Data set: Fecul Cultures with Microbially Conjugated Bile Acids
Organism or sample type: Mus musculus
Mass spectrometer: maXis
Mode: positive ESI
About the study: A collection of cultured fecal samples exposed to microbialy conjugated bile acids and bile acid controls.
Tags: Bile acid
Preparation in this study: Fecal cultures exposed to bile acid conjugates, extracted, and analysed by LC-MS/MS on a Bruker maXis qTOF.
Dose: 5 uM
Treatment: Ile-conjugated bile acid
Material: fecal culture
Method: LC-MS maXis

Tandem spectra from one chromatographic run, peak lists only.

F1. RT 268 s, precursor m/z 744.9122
mass/charge & RA % \\
742.4434 & 14 \\
607.2974 & 9 \\
550.2806 & 20 \\
526.8230 & 7 \\
441.3064 & 9 \\
437.2002 & 35 \\
409.2107 & 14 \\
338.1307 & 11 \\
230.1601 & 16 \\
229.1522 & 100 \\

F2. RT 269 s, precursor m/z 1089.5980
mass/charge & RA % \\
1089.6040 & 100 \\
790.4113 & 11 \\
708.3755 & 10 \\
707.3773 & 23 \\
628.3505 & 37 \\
627.3484 & 77 \\
463.2560 & 12 \\
408.1909 & 7 \\
384.2316 & 25 \\
383.2296 & 97 \\

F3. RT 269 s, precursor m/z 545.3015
mass/charge & RA % \\
399.2002 & 20 \\
384.2325 & 23 \\
383.2272 & 91 \\
300.1902 & 69 \\
286.1744 & 35 \\
245.1268 & 29 \\
229.1531 & 100 \\
201.1215 & 98 \\
173.1261 & 76 \\
155.0791 & 17 \\

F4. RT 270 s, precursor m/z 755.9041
mass/charge & RA % \\
755.9036 & 28 \\
550.2828 & 26 \\
438.1940 & 10 \\
437.1995 & 46 \\
409.2017 & 18 \\
371.1800 & 10 \\
360.1826 & 18 \\
230.1497 & 15 \\
229.1503 & 100 \\
169.1326 & 18 \\

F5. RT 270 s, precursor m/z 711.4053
mass/charge & RA % \\
640.3662 & 27 \\
583.3206 & 10 \\
496.3147 & 11 \\
397.2485 & 9 \\
392.1969 & 10 \\
345.1818 & 21 \\
344.1789 & 100 \\
231.1663 & 9 \\
227.1010 & 19 \\
211.1451 & 11 \\

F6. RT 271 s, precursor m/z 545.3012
mass/charge & RA % \\
399.2035 & 14 \\
384.2302 & 19 \\
383.2275 & 77 \\
300.1908 & 46 \\
286.1744 & 24 \\
245.1272 & 14 \\
229.1538 & 100 \\
217.1313 & 14 \\
201.1225 & 84 \\
173.1272 & 65 \\

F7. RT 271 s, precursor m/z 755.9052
mass/charge & RA % \\
755.8954 & 23 \\
550.2750 & 32 \\
438.2031 & 15 \\
437.1955 & 63 \\
371.1930 & 16 \\
338.1317 & 13 \\
263.1419 & 14 \\
230.1495 & 22 \\
229.1523 & 100 \\
169.1312 & 16 \\

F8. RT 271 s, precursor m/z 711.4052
mass/charge & RA % \\
640.3563 & 62 \\
639.3397 & 25 \\
496.3023 & 31 \\
392.1926 & 45 \\
345.1817 & 26 \\
344.1755 & 100 \\
231.1703 & 42 \\
229.1531 & 32 \\
227.1003 & 35 \\
183.1445 & 24 \\

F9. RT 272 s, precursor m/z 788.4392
mass/charge & RA % \\
690.4146 & 5 \\
530.2784 & 6 \\
512.2702 & 5 \\
440.2780 & 4 \\
264.1380 & 4 \\
263.1303 & 4 \\
230.1557 & 6 \\
229.1519 & 100 \\
215.1382 & 22 \\
187.1415 & 34 \\

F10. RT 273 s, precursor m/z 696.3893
mass/charge & RA % \\
584.3194 & 14 \\
583.3289 & 25 \\
342.1768 & 13 \\
295.1441 & 15 \\
268.1550 & 8 \\
246.1151 & 19 \\
245.1116 & 100 \\
229.1481 & 9 \\
228.1321 & 30 \\
200.1372 & 23 \\

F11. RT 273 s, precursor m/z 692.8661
mass/charge & RA % \\
584.3168 & 12 \\
583.3196 & 40 \\
394.2118 & 12 \\
295.1400 & 38 \\
267.1478 & 16 \\
246.1131 & 17 \\
245.1116 & 100 \\
229.1554 & 18 \\
228.1342 & 29 \\
200.1396 & 52 \\

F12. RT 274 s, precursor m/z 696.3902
mass/charge & RA % \\
584.3232 & 10 \\
583.3182 & 20 \\
455.2615 & 6 \\
342.1779 & 7 \\
246.1142 & 14 \\
245.1104 & 100 \\
229.1516 & 4 \\
228.1307 & 17 \\
201.1378 & 4 \\
200.1359 & 29 \\

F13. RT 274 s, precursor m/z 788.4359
mass/charge & RA % \\
788.4351 & 7 \\
530.2751 & 3 \\
512.2681 & 4 \\
439.2854 & 4 \\
316.1834 & 4 \\
230.1569 & 9 \\
229.1529 & 100 \\
215.1383 & 18 \\
187.1414 & 17 \\

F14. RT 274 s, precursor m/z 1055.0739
mass/charge & RA % \\
1055.0740 & 13 \\
829.4349 & 11 \\
828.4343 & 22 \\
827.4318 & 55 \\
647.2927 & 9 \\
583.3201 & 14 \\
373.1791 & 17 \\
322.1441 & 10 \\
246.1102 & 17 \\
245.1142 & 100 \\

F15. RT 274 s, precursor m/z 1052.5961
mass/charge & RA % \\
904.4579 & 7 \\
829.4324 & 7 \\
828.4348 & 24 \\
827.4323 & 48 \\
647.3094 & 7 \\
583.3123 & 8 \\
373.1672 & 18 \\
247.1157 & 11 \\
246.1179 & 13 \\
245.1115 & 100 \\

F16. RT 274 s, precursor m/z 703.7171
mass/charge & RA % \\
631.3137 & 8 \\
583.3251 & 23 \\
344.1766 & 11 \\
246.1130 & 13 \\
245.1112 & 100 \\
229.1544 & 14 \\
228.1325 & 30 \\
200.1366 & 64 \\
183.1129 & 10 \\
148.0564 & 8 \\

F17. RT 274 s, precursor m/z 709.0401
mass/charge & RA % \\
633.3328 & 23 \\
632.3373 & 11 \\
631.3173 & 12 \\
583.3204 & 13 \\
306.1461 & 23 \\
245.1104 & 42 \\
229.1353 & 13 \\
228.1340 & 53 \\
200.1386 & 100 \\
183.1143 & 14 \\

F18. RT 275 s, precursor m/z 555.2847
mass/charge & RA % \\
471.2157 & 17 \\
326.1643 & 27 \\
318.1750 & 14 \\
247.1416 & 25 \\
245.1243 & 25 \\
227.0985 & 38 \\
224.1068 & 16 \\
223.1028 & 100 \\
219.1460 & 29 \\
120.0797 & 87 \\

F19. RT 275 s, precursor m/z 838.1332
mass/charge & RA % \\
827.4440 & 5 \\
654.3641 & 9 \\
653.3680 & 25 \\
625.3696 & 5 \\
583.3196 & 15 \\
455.2607 & 7 \\
247.1148 & 6 \\
246.1137 & 12 \\
245.1116 & 100 \\
229.1569 & 5 \\

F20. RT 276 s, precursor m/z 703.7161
mass/charge & RA % \\
583.3230 & 14 \\
325.1785 & 6 \\
246.1133 & 6 \\
245.1128 & 100 \\
229.1354 & 9 \\
228.1318 & 25 \\
201.1351 & 6 \\
200.1384 & 57 \\
197.1206 & 7 \\
183.1180 & 6 \\

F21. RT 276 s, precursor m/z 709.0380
mass/charge & RA % \\
245.1165 & 25 \\
244.1199 & 7 \\
229.1470 & 15 \\
228.1295 & 35 \\
201.1529 & 12 \\
200.1377 & 100 \\
199.1353 & 6 \\
195.1107 & 7 \\
183.1078 & 7 \\
175.1007 & 11 \\

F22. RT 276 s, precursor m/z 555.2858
mass/charge & RA % \\
471.2152 & 15 \\
326.1681 & 34 \\
247.1418 & 37 \\
245.1247 & 20 \\
227.1007 & 39 \\
223.1045 & 81 \\
219.1450 & 39 \\
217.1296 & 14 \\
121.0815 & 15 \\
120.0783 & 100 \\

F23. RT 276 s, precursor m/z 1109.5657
mass/charge & RA % \\
1109.5712 & 100 \\
887.4655 & 20 \\
863.4089 & 9 \\
793.4013 & 25 \\
792.3875 & 48 \\
570.2885 & 10 \\
562.2953 & 8 \\
549.2740 & 18 \\
548.2726 & 50 \\
326.1671 & 10 \\

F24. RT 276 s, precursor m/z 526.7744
mass/charge & RA % \\
465.2466 & 19 \\
394.2102 & 33 \\
344.1783 & 100 \\
295.1405 & 57 \\
267.1452 & 49 \\
245.1246 & 31 \\
227.0991 & 76 \\
217.1305 & 22 \\
199.1040 & 35 \\
120.0789 & 59 \\

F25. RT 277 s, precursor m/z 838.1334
mass/charge & RA % \\
828.4034 & 5 \\
654.3458 & 6 \\
653.3598 & 17 \\
638.3633 & 6 \\
584.3199 & 11 \\
583.3246 & 15 \\
453.2498 & 5 \\
246.1106 & 13 \\
245.1109 & 100 \\
229.1562 & 4 \\

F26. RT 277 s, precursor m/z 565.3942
mass/charge & RA % \\
565.3951 & 100 \\
494.3288 & 9 \\
326.1689 & 8 \\
247.1456 & 11 \\
245.1248 & 8 \\
220.1523 & 9 \\
219.1482 & 11 \\
217.1324 & 12 \\
183.1484 & 6 \\
120.0804 & 41 \\

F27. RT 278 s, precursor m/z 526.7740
mass/charge & RA % \\
465.2479 & 33 \\
394.2089 & 35 \\
344.1783 & 100 \\
295.1407 & 49 \\
267.1472 & 52 \\
245.1258 & 30 \\
227.0998 & 85 \\
217.1283 & 18 \\
199.1049 & 39 \\
120.0786 & 66 \\

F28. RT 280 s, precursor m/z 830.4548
mass/charge & RA % \\
647.2974 & 48 \\
630.3625 & 17 \\
584.3246 & 18 \\
583.3242 & 66 \\
421.2125 & 22 \\
323.1423 & 19 \\
322.1406 & 100 \\
228.1323 & 79 \\
200.1368 & 90 \\
175.1056 & 50 \\

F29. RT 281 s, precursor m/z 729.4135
mass/charge & RA % \\
584.3335 & 16 \\
583.3176 & 29 \\
345.1801 & 10 \\
344.1766 & 100 \\
245.1245 & 12 \\
228.1313 & 39 \\
227.0993 & 35 \\
201.1373 & 18 \\
200.1368 & 93 \\
197.1269 & 11 \\

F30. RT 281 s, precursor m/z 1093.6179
mass/charge & RA % \\
1093.6108 & 10 \\
928.5183 & 10 \\
927.4965 & 27 \\
926.4959 & 60 \\
585.3381 & 6 \\
472.2427 & 10 \\
346.1835 & 8 \\
345.1841 & 9 \\
344.1776 & 100 \\
211.1026 & 6 \\

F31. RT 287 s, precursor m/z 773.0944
mass/charge & RA % \\
583.3155 & 42 \\
477.2304 & 20 \\
475.2123 & 51 \\
355.1569 & 18 \\
326.1648 & 15 \\
249.1228 & 42 \\
228.1313 & 100 \\
227.0983 & 36 \\
200.1381 & 58 \\
150.0551 & 21 \\

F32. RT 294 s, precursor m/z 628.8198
mass/charge & RA % \\
570.2920 & 18 \\
471.2221 & 18 \\
394.2166 & 17 \\
326.1712 & 31 \\
322.1770 & 17 \\
295.1427 & 74 \\
267.1460 & 30 \\
227.1003 & 38 \\
223.1060 & 100 \\
120.0786 & 54 \\

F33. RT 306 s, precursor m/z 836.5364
mass/charge & RA % \\
448.2722 & 8 \\
447.2693 & 30 \\
431.2654 & 3 \\
430.2617 & 31 \\
429.2589 & 100 \\
353.2451 & 4 \\

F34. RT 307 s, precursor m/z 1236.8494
mass/charge & RA % \\
835.5259 & 9 \\
831.5728 & 16 \\
830.5701 & 29 \\
815.5538 & 5 \\
814.5477 & 16 \\
813.5457 & 29 \\
425.3045 & 26 \\
424.3018 & 100 \\
389.2654 & 12 \\
353.2435 & 5 \\

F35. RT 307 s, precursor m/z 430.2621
mass/charge & RA % \\
430.2632 & 100 \\
355.2636 & 20 \\
353.2435 & 37 \\
255.1742 & 17 \\
251.1715 & 14 \\
225.1618 & 15 \\
217.1622 & 14 \\
193.1209 & 15 \\
169.0954 & 25 \\
135.1130 & 17 \\

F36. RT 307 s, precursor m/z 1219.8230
mass/charge & RA % \\
815.5544 & 14 \\
814.5493 & 55 \\
813.5462 & 100 \\
795.5364 & 9 \\
407.2764 & 8 \\
390.2691 & 14 \\
389.2663 & 59 \\
371.2559 & 11 \\
354.2484 & 5 \\
353.2457 & 24 \\

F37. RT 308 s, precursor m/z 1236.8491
mass/charge & RA % \\
835.5286 & 10 \\
832.5801 & 4 \\
831.5759 & 17 \\
830.5736 & 30 \\
814.5511 & 17 \\
813.5477 & 30 \\
425.3067 & 27 \\
424.3034 & 100 \\
389.2665 & 12 \\
353.2455 & 5 \\

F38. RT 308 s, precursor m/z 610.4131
mass/charge & RA % \\
390.2694 & 15 \\
389.2650 & 57 \\
372.2589 & 13 \\
371.2538 & 47 \\
354.2473 & 27 \\
353.2433 & 100 \\
336.2384 & 5 \\
335.2346 & 24 \\
271.1646 & 17 \\
245.1515 & 11 \\

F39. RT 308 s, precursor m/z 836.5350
mass/charge & RA % \\
448.2742 & 8 \\
447.2704 & 27 \\
431.2644 & 5 \\
430.2616 & 26 \\
429.2587 & 100 \\

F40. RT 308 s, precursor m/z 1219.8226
mass/charge & RA % \\
815.5552 & 14 \\
814.5520 & 51 \\
813.5485 & 100 \\
795.5361 & 11 \\
407.2764 & 16 \\
390.2689 & 24 \\
389.2657 & 90 \\
371.2554 & 18 \\
354.2483 & 8 \\
353.2448 & 39 \\

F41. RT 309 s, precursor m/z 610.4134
mass/charge & RA % \\
390.2690 & 17 \\
389.2658 & 58 \\
372.2592 & 12 \\
371.2562 & 49 \\
354.2499 & 26 \\
353.2448 & 100 \\
336.2372 & 8 \\
335.2343 & 24 \\
271.1672 & 18 \\
245.1518 & 8 \\

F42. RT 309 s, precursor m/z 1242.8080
mass/charge & RA % \\
837.5367 & 17 \\
836.5319 & 55 \\
835.5283 & 100 \\
814.5513 & 8 \\
447.2658 & 12 \\
430.2635 & 12 \\
429.2581 & 54 \\
426.3076 & 10 \\
425.3052 & 22 \\
424.3040 & 29 \\

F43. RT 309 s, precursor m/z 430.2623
mass/charge & RA % \\
430.2643 & 100 \\
354.2474 & 21 \\
353.2385 & 38 \\
342.1438 & 18 \\
311.2081 & 22 \\
238.1655 & 22 \\
187.1053 & 19 \\
153.0564 & 19 \\
151.1172 & 20 \\
79.0529 & 23 \\

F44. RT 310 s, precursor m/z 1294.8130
mass/charge & RA % \\
893.4785 & 12 \\
890.5253 & 6 \\
888.5266 & 11 \\
837.5358 & 17 \\
836.5275 & 67 \\
835.5243 & 100 \\
831.5826 & 5 \\
830.5580 & 6 \\
482.2693 & 5 \\
429.2559 & 22 \\

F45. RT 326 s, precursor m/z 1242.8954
mass/charge & RA % \\
839.5593 & 8 \\
836.6101 & 8 \\
835.6077 & 28 \\
834.6028 & 56 \\
819.5854 & 14 \\
818.5816 & 52 \\
817.5778 & 100 \\
427.3210 & 23 \\
426.3174 & 88 \\
373.2700 & 14 \\

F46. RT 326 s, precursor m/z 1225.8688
mass/charge & RA % \\
819.5837 & 15 \\
818.5806 & 51 \\
817.5780 & 100 \\
800.5723 & 6 \\
799.5684 & 12 \\
391.2821 & 6 \\
374.2748 & 12 \\
373.2715 & 46 \\
355.2610 & 12 \\

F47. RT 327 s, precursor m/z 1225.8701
mass/charge & RA % \\
819.5887 & 14 \\
818.5836 & 56 \\
817.5805 & 100 \\
800.5752 & 6 \\
799.5699 & 12 \\
391.2820 & 6 \\
374.2748 & 11 \\
373.2713 & 47 \\
356.2631 & 3 \\
355.2620 & 12 \\

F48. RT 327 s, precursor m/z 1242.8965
mass/charge & RA % \\
839.5677 & 11 \\
836.6166 & 7 \\
835.6119 & 26 \\
834.6097 & 48 \\
819.5894 & 14 \\
818.5864 & 56 \\
817.5826 & 100 \\
427.3229 & 26 \\
426.3201 & 97 \\
373.2730 & 15 \\

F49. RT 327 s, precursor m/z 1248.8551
mass/charge & RA % \\
841.5728 & 15 \\
840.5685 & 56 \\
839.5620 & 100 \\
836.6177 & 12 \\
819.5868 & 24 \\
818.5801 & 29 \\
817.5817 & 15 \\
431.2754 & 43 \\
427.3238 & 25 \\
426.3185 & 31 \\

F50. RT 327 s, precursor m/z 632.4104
mass/charge & RA % \\
623.3945 & 4 \\
466.2470 & 5 \\
465.2525 & 21 \\
447.2443 & 7 \\
431.2741 & 14 \\
374.2771 & 10 \\
373.2707 & 38 \\
356.2647 & 26 \\
355.2606 & 100 \\
247.1640 & 4 \\

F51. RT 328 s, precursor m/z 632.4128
mass/charge & RA % \\
623.3999 & 5 \\
465.2651 & 11 \\
448.2588 & 6 \\
447.2513 & 6 \\
431.2776 & 12 \\
374.2841 & 11 \\
373.2739 & 51 \\
356.2700 & 33 \\
355.2622 & 100 \\
337.2470 & 7 \\

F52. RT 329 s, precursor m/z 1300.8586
mass/charge & RA % \\
898.5205 & 3 \\
897.5145 & 19 \\
893.5718 & 4 \\
892.5650 & 6 \\
841.5670 & 13 \\
840.5644 & 53 \\
839.5575 & 100 \\
489.2236 & 6 \\
431.2749 & 11 \\

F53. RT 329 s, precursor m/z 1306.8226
mass/charge & RA % \\
900.5214 & 16 \\
899.5229 & 40 \\
898.5226 & 73 \\
897.5220 & 100 \\
841.5619 & 15 \\
840.5672 & 26 \\
839.5611 & 24 \\
491.2312 & 28 \\
490.2403 & 12 \\
489.2319 & 92 \\

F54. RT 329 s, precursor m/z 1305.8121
mass/charge & RA % \\
900.5187 & 11 \\
899.5181 & 55 \\
898.5248 & 62 \\
897.5192 & 100 \\
841.5773 & 13 \\
840.5648 & 48 \\
839.5593 & 54 \\
491.2289 & 26 \\
490.2359 & 17 \\
489.2336 & 74 \\

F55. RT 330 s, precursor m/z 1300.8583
mass/charge & RA % \\
897.5151 & 28 \\
895.5023 & 6 \\
893.5771 & 5 \\
892.5711 & 6 \\
842.5837 & 6 \\
841.5590 & 6 \\
840.5691 & 38 \\
839.5652 & 100 \\
489.2288 & 13 \\
431.2707 & 20 \\

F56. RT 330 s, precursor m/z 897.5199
mass/charge & RA % \\
897.5314 & 11 \\
491.2276 & 26 \\
490.2340 & 18 \\
489.2324 & 100 \\
432.2641 & 6 \\
431.2719 & 32 \\
325.1623 & 6 \\
235.1294 & 6 \\
217.0989 & 5 \\
197.1130 & 6 \\

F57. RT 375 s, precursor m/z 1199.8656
mass/charge & RA % \\
809.5704 & 14 \\
808.5677 & 50 \\
807.5636 & 91 \\
434.2910 & 4 \\
433.2866 & 16 \\
417.2825 & 4 \\
416.2804 & 25 \\
415.2770 & 100 \\

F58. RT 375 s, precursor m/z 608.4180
mass/charge & RA % \\
608.4105 & 6 \\
450.2532 & 4 \\
449.2534 & 13 \\
358.2753 & 20 \\
357.2745 & 100 \\
339.1073 & 4 \\
217.1997 & 3 \\
215.1770 & 4 \\
123.0390 & 4 \\
107.0869 & 4 \\

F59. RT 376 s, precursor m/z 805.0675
mass/charge & RA % \\
433.2882 & 15 \\
416.2809 & 19 \\
415.2779 & 100 \\
410.3224 & 6 \\
358.2786 & 3 \\
357.2742 & 8 \\

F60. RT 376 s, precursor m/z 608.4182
mass/charge & RA % \\
608.4153 & 7 \\
467.2611 & 6 \\
450.2579 & 5 \\
449.2536 & 8 \\
431.2471 & 6 \\
412.7789 & 5 \\
358.2773 & 33 \\
357.2765 & 100 \\
339.2747 & 4 \\
163.1449 & 4 \\
